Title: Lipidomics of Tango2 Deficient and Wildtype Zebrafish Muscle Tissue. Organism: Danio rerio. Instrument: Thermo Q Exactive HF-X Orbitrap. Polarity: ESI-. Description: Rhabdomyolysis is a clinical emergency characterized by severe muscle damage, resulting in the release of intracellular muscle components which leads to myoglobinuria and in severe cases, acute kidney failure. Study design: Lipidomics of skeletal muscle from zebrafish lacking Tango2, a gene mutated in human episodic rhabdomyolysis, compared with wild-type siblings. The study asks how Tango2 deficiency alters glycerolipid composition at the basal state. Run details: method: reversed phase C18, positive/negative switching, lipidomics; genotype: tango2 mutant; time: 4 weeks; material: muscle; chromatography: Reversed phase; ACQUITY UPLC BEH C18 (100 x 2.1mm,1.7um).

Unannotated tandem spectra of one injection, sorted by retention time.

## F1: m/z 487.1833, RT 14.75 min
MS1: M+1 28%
60.9456 <8.9>, 73.0397 <67.1>, 85.0396 <7.5>, 259.1068 <100.0>, 398.3732 <6.2>, 487.1828 <60.1>

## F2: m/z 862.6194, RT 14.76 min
60.9423 <100.0>, 148.8980 <34.1>, 213.0149 <97.3>, 254.2173 <38.4>, 279.1089 <36.3>, 442.8988 <37.5>, 455.6568 <38.0>, 601.4628 <35.7>, 701.6851 <40.6>

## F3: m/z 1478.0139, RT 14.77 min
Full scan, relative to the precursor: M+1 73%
152.9952 <66.7>, 255.2324 <7.5>, 277.2154 <17.0>, 279.2333 <100.0>, 280.2360 <8.8>, 281.2492 <51.1>, 282.2499 <8.8>, 283.2602 <4.9>, 301.7081 <12.7>, 305.2453 <11.4>, 307.2618 <14.3>, 309.2780 <10.6>, 343.1704 <4.3>, 415.2269 <24.1>, 417.2398 <10.6>, 433.2341 <8.8>, 686.3967 <3.9>, 697.4887 <9.0>, 699.5027 <4.5>, 709.1439 <7.2>, 709.2894 <8.6>, 723.4988 <11.4>, 1478.0208 <13.4>

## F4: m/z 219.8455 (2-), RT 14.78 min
159.8933 <0.6>, 160.8417 <7.5>, 166.8652 <0.5>, 184.8762 <1.7>, 201.8347 <2.3>, 201.8791 <1.0>, 202.8860 <1.4>, 219.8455 <100.0>

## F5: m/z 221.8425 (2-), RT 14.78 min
60.9460 <1.2>, 118.8989 <0.6>, 141.8676 <0.9>, 160.8410 <0.6>, 161.8934 <0.6>, 162.8389 <8.9>, 176.8368 <6.8>, 184.8761 <0.6>, 186.8720 <1.0>, 202.8865 <0.5>, 203.8317 <2.4>, 203.8753 <1.1>, 204.8828 <1.5>, 219.8452 <1.2>, 221.8425 <100.0>

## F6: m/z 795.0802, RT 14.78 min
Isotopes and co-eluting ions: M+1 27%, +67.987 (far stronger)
55.9825 <26.2>, 60.9407 <32.6>, 60.9438 <50.2>, 77.9764 <30.2>, 85.9461 <24.9>, 146.1924 <25.4>, 208.7522 <22.7>, 222.1618 <23.0>, 255.2345 <31.4>, 281.2494 <47.9>, 611.6129 <25.2>, 702.2762 <56.8>, 795.0779 <100.0>

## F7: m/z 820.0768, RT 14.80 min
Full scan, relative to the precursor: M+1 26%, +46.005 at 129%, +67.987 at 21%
60.9442 <30.2>, 82.9004 <14.2>, 237.1479 <13.0>, 258.7670 <17.5>, 264.7759 <13.4>, 298.3617 <15.0>, 301.7042 <34.2>, 336.0800 <13.7>, 820.0769 <100.0>

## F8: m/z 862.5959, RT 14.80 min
60.9437 <100.0>, 186.2220 <35.7>, 213.0135 <61.0>, 351.6676 <36.3>, 702.0634 <52.6>, 702.1889 <58.0>

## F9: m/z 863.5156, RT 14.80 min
60.9447 <86.1>, 60.9482 <84.1>, 177.7981 <42.5>, 213.0145 <100.0>, 230.0263 <42.4>, 702.0166 <79.7>

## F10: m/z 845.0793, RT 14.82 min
60.9470 <82.3>, 61.9872 <44.4>, 98.0187 <36.8>, 320.0614 <45.4>, 545.0026 <38.8>, 578.9060 <40.0>, 701.9398 <76.4>, 845.0708 <100.0>

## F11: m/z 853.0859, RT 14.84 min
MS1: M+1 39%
86.0665 <8.4>, 213.0145 <19.5>, 471.8678 <9.8>, 577.9700 <10.7>, 831.1074 <10.0>, 853.0859 <100.0>

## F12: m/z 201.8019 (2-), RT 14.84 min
159.8932 <4.2>, 164.8357 <100.0>, 166.8327 <30.3>, 201.8019 <83.4>, 219.8453 <3.2>

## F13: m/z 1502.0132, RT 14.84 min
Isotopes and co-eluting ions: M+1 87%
140.6289 <19.6>, 152.9835 <17.3>, 152.9958 <80.3>, 260.3903 <16.7>, 279.2343 <93.0>, 281.2498 <100.0>, 283.2638 <29.2>, 301.6452 <16.4>, 307.2629 <22.8>, 333.0583 <17.4>, 415.2233 <21.5>, 417.2398 <28.1>, 709.6796 <41.7>, 1051.1963 <22.2>

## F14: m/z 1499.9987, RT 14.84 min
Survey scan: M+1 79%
152.9948 <47.7>, 210.8083 <15.5>, 279.2339 <100.0>, 281.2441 <60.6>, 301.7050 <32.2>, 308.9230 <15.6>, 360.4141 <17.2>, 408.7914 <19.8>, 415.2249 <23.8>, 437.7208 <16.7>, 702.0106 <18.8>, 1054.2533 <17.7>

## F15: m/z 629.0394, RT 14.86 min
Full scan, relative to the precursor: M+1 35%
132.9907 <1.1>, 143.8798 <1.4>, 202.8029 <1.3>, 218.0880 <7.7>, 521.0222 <1.6>, 559.0349 <1.4>, 609.0317 <2.3>, 629.0398 <100.0>

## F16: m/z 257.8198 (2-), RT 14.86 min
219.8455 <45.8>, 221.8424 <100.0>, 257.8193 <2.3>

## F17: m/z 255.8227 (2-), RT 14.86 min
217.8500 <2.2>, 219.8454 <100.0>

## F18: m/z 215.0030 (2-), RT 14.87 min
60.5921 <13.1>, 73.1595 <10.8>, 90.7886 <9.6>, 116.9950 <18.7>, 124.2496 <9.3>, 125.8724 <100.0>, 126.8801 <14.5>, 128.9949 <30.3>, 153.0901 <10.4>, 153.1272 <16.2>, 157.8474 <8.6>, 157.8624 <26.4>, 159.0422 <19.0>, 166.9921 <44.2>, 182.8587 <72.4>, 194.9872 <75.9>, 195.0064 <20.0>, 197.1177 <10.3>, 219.0680 <41.0>

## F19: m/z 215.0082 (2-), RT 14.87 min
60.5911 <10.8>, 64.9189 <6.4>, 116.9947 <9.8>, 125.8725 <100.0>, 126.8803 <11.9>, 128.9952 <24.2>, 143.8280 <7.9>, 153.1287 <17.3>, 157.8625 <34.0>, 159.0417 <6.6>, 166.9927 <37.9>, 171.1011 <11.2>, 175.0008 <6.2>, 182.1608 <6.0>, 182.8587 <62.6>, 186.9996 <7.4>, 194.9874 <79.0>, 195.0069 <15.7>, 197.1191 <14.9>, 199.3020 <6.2>, 219.0492 <11.8>, 219.0750 <19.4>

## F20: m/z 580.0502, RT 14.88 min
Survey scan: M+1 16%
148.9553 <0.6>, 215.8993 <5.6>, 215.9245 <1.2>, 261.8842 <0.6>, 367.0359 <7.5>, 491.0443 <1.6>, 511.0468 <0.7>, 559.0406 <0.9>, 560.0423 <1.8>, 580.0500 <100.0>

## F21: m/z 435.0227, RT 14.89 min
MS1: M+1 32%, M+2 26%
219.0782 <2.1>, 238.2086 <0.7>, 256.2707 <0.6>, 282.7039 <0.6>, 327.0049 <1.7>, 347.0120 <2.0>, 374.9866 <0.8>, 395.0085 <1.7>, 415.0192 <3.4>, 426.6924 <0.5>, 435.0233 <100.0>

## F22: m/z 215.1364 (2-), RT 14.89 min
60.5916 <5.5>, 75.1211 <4.2>, 77.3832 <4.7>, 78.9178 <4.8>, 95.0949 <4.7>, 99.9243 <4.2>, 119.8683 <4.8>, 122.8928 <6.0>, 125.8725 <100.0>, 126.8802 <8.7>, 128.9949 <11.1>, 145.2086 <4.6>, 153.0909 <5.4>, 153.1266 <8.3>, 157.8629 <24.3>, 159.0419 <10.8>, 164.9953 <6.9>, 166.9932 <21.5>, 167.0071 <4.6>, 182.8597 <42.8>, 192.9852 <4.6>, 194.9876 <53.3>, 195.0059 <8.1>, 197.0827 <4.4>, 197.1181 <7.0>, 200.1876 <4.7>, 219.0639 <13.2>, 219.0900 <7.8>

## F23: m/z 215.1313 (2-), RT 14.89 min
52.0512 <6.4>, 54.7102 <6.2>, 60.5926 <11.7>, 116.9949 <10.4>, 125.8724 <100.0>, 128.9951 <22.3>, 135.8966 <7.0>, 153.0927 <8.7>, 153.1280 <12.8>, 157.8627 <28.9>, 159.0426 <16.1>, 166.9924 <37.9>, 167.0087 <7.5>, 182.8596 <57.9>, 194.9876 <59.8>, 195.0056 <17.9>, 215.1282 <34.0>, 219.0766 <25.3>

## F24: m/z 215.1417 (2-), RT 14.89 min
54.4039 <4.5>, 60.0493 <4.7>, 60.5916 <8.0>, 100.7047 <4.8>, 101.3354 <4.5>, 116.9947 <10.7>, 125.8726 <100.0>, 126.8804 <8.4>, 128.9947 <14.2>, 143.2941 <4.5>, 153.1281 <8.6>, 157.8621 <35.9>, 159.0419 <9.7>, 163.1746 <5.1>, 166.9925 <30.6>, 171.1026 <8.6>, 182.8593 <49.3>, 194.9871 <42.3>, 195.0061 <9.6>, 197.1194 <8.9>, 219.0670 <16.2>

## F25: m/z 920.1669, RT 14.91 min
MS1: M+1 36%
71.5343 <43.7>, 80.5021 <43.6>, 82.4462 <55.9>, 110.8966 <51.6>, 701.9872 <64.5>, 920.1608 <100.0>

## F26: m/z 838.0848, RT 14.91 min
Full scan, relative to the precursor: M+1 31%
60.9425 <72.5>, 78.9580 <34.9>, 152.9953 <48.1>, 181.7810 <23.8>, 283.2650 <57.6>, 301.7112 <38.6>, 327.1471 <31.6>, 354.8969 <27.6>, 431.8304 <26.6>, 702.0311 <41.8>, 838.0801 <100.0>

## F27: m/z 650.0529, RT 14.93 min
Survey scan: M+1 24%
60.9437 <2.9>, 60.9468 <5.2>, 95.0828 <2.7>, 96.0691 <2.9>, 146.0611 <2.9>, 213.0139 <19.1>, 262.0411 <3.4>, 367.0232 <4.5>, 435.0245 <12.2>, 436.0256 <9.8>, 650.0508 <100.0>

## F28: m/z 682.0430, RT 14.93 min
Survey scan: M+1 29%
60.9414 <7.9>, 60.9452 <6.0>, 63.0126 <3.8>, 143.0107 <22.9>, 213.0145 <39.4>, 229.0088 <5.7>, 239.0109 <8.5>, 301.7037 <11.0>, 406.7836 <4.3>, 453.0337 <100.0>, 614.0762 <4.1>, 650.0491 <8.8>, 682.0440 <43.2>

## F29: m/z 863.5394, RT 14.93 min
96.9186 <19.8>, 117.8526 <21.5>, 168.1364 <24.8>, 213.0147 <46.3>, 218.9741 <100.0>, 618.1114 <20.0>, 644.8391 <21.3>

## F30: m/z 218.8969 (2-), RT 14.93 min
60.9489 <14.2>, 60.9520 <18.9>, 61.9874 <22.0>, 109.8384 <9.9>, 116.7476 <10.9>, 119.1238 <11.4>, 142.8971 <17.8>, 160.8415 <100.0>, 170.9871 <31.3>, 174.9892 <71.1>, 175.0373 <20.0>, 178.9926 <60.9>, 179.0091 <14.9>, 184.8757 <13.4>, 190.2731 <11.1>, 190.9927 <24.7>, 195.0243 <13.0>, 198.9818 <47.9>, 199.0000 <50.3>, 201.8344 <56.1>, 201.8792 <17.7>, 202.6699 <12.2>, 202.8869 <28.5>

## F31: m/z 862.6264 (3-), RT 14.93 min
301.7106 <90.9>, 701.7377 <100.0>, 1257.2477 <55.4>

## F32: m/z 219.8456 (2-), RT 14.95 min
129.8665 <0.8>, 143.8980 <0.7>, 159.8935 <0.6>, 160.8416 <7.9>, 184.8757 <1.5>, 201.8342 <1.2>, 201.8799 <1.0>, 202.8870 <1.6>, 219.8455 <100.0>, 237.8557 <0.6>

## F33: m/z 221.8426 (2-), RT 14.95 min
60.8125 <0.6>, 118.8987 <0.7>, 121.0287 <0.5>, 141.8678 <0.8>, 160.8420 <0.6>, 162.8385 <8.5>, 176.8369 <6.1>, 184.8764 <0.8>, 186.8729 <1.0>, 202.8873 <0.6>, 203.8316 <2.4>, 203.8756 <1.0>, 204.8833 <1.6>, 215.5521 <3.5>, 219.8459 <1.0>, 221.8425 <100.0>

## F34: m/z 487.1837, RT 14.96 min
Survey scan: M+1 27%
73.0398 <71.7>, 85.0402 <6.1>, 173.0583 <11.9>, 244.7695 <6.2>, 254.2210 <7.6>, 259.1069 <100.0>, 301.7045 <13.5>, 302.9873 <7.6>, 305.9584 <5.9>, 414.8926 <6.1>, 446.9945 <8.0>, 487.1831 <75.9>

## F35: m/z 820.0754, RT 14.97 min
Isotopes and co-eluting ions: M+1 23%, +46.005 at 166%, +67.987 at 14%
132.0997 <12.5>, 152.9006 <12.7>, 171.8632 <13.5>, 423.9782 <13.5>, 820.0699 <100.0>

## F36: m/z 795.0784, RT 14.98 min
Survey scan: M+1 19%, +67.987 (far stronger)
58.9591 <22.4>, 60.9507 <65.4>, 104.1430 <20.6>, 281.2510 <32.0>, 293.2938 <31.9>, 322.0647 <25.0>, 396.9368 <23.8>, 467.1057 <28.1>, 709.5223 <76.1>, 795.0784 <100.0>

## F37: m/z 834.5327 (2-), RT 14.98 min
60.9417 <15.9>, 60.9446 <14.3>, 78.9582 <30.4>, 92.0983 <10.4>, 94.4358 <10.0>, 96.9690 <9.6>, 152.9957 <50.4>, 184.7893 <10.3>, 246.4180 <10.7>, 249.9422 <10.6>, 283.2653 <100.0>, 327.2334 <12.1>, 419.2589 <20.0>, 497.5951 <12.3>, 702.2896 <10.7>, 702.4135 <22.7>

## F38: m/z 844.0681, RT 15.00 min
60.9420 <60.2>, 60.9452 <87.3>, 303.8197 <52.1>, 702.0318 <100.0>, 709.5361 <71.4>

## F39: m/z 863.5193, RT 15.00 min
60.9436 <100.0>, 213.0145 <96.8>, 301.7061 <64.9>, 430.2816 <36.2>, 702.0985 <58.1>

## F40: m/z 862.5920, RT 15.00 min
92.1174 <12.9>, 120.9741 <11.7>, 213.0139 <17.8>, 215.2757 <100.0>, 261.1137 <13.1>, 264.0222 <17.3>, 294.0879 <13.7>, 856.7639 <15.7>

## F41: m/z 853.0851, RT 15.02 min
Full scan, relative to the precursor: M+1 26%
213.0144 <14.9>, 280.6880 <9.0>, 385.0653 <9.4>, 407.1270 <9.0>, 824.2441 <9.9>, 853.0907 <100.0>

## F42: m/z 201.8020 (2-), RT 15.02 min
159.8932 <4.6>, 164.8357 <100.0>, 166.8327 <30.8>, 201.8019 <88.6>, 219.8456 <3.9>

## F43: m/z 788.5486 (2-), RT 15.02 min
57.6784 <8.3>, 60.7882 <17.1>, 68.0262 <7.8>, 69.9439 <9.0>, 78.9581 <23.1>, 91.4126 <9.0>, 152.9957 <32.8>, 154.1398 <8.6>, 164.0975 <8.9>, 200.7661 <8.0>, 215.7315 <100.0>, 281.2493 <51.3>, 283.2644 <65.0>, 301.6607 <18.4>, 419.2597 <22.8>, 754.6876 <9.1>, 800.9071 <9.6>

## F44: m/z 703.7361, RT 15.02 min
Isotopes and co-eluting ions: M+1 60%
60.9419 <31.5>, 78.9581 <31.8>, 239.2383 <32.2>, 287.7573 <11.9>, 375.2310 <28.3>, 530.2898 <13.2>, 703.7379 <100.0>

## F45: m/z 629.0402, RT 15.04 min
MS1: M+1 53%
104.1408 <1.2>, 218.1171 <5.0>, 228.1161 <1.3>, 385.0643 <1.3>, 501.0123 <1.9>, 609.0291 <3.4>, 629.0397 <100.0>

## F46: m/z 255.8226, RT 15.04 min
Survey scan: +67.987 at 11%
217.8495 <2.2>, 219.8455 <100.0>

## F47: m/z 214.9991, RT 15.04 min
676.4597 <58.0>, 1040.5880 <53.5>, 1917.6818 <50.6>, 3584.0583 <73.3>, 4842.2930 <55.7>, 4894.7583 <60.4>, 5600.2324 <100.0>

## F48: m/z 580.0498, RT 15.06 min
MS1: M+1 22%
134.1597 <0.5>, 172.0365 <0.6>, 219.0679 <1.0>, 219.0926 <1.3>, 223.2752 <0.5>, 367.0356 <7.4>, 378.4398 <0.6>, 471.0241 <0.9>, 491.0464 <1.1>, 511.0397 <0.8>, 559.0402 <1.2>, 560.0414 <1.8>, 580.0500 <100.0>

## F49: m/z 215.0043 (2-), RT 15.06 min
60.2757 <10.3>, 60.5928 <19.2>, 64.9979 <11.4>, 65.8069 <12.9>, 114.9522 <11.5>, 116.9953 <19.7>, 125.8722 <92.2>, 126.3234 <12.5>, 128.9948 <34.2>, 135.2390 <10.6>, 153.1270 <18.6>, 157.8625 <29.6>, 159.0425 <13.7>, 166.9921 <62.4>, 182.8595 <97.5>, 194.9870 <100.0>, 195.0063 <27.9>, 197.1167 <16.5>, 219.0564 <25.4>, 219.0799 <24.3>

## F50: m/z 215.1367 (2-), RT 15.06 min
60.9447 <10.2>, 60.9478 <14.1>, 61.9873 <8.9>, 93.4079 <6.2>, 116.9952 <11.1>, 122.8929 <6.4>, 125.0970 <7.8>, 125.8723 <100.0>, 126.8805 <9.2>, 127.9345 <6.3>, 128.9954 <16.9>, 153.1287 <13.7>, 157.8628 <26.6>, 159.0427 <15.6>, 164.9959 <7.4>, 166.9924 <34.3>, 167.0086 <6.8>, 171.1026 <7.8>, 182.8590 <59.7>, 194.9877 <77.1>, 195.0070 <16.8>, 197.1174 <12.2>

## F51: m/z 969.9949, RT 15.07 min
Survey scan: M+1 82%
342.2226 <19.8>, 425.9753 <17.5>, 433.9410 <17.6>, 465.4399 <17.6>, 487.8380 <16.9>, 598.8939 <18.0>, 701.8604 <31.1>, 720.1113 <16.7>, 788.9788 <19.6>, 935.0425 <18.4>, 969.9982 <100.0>
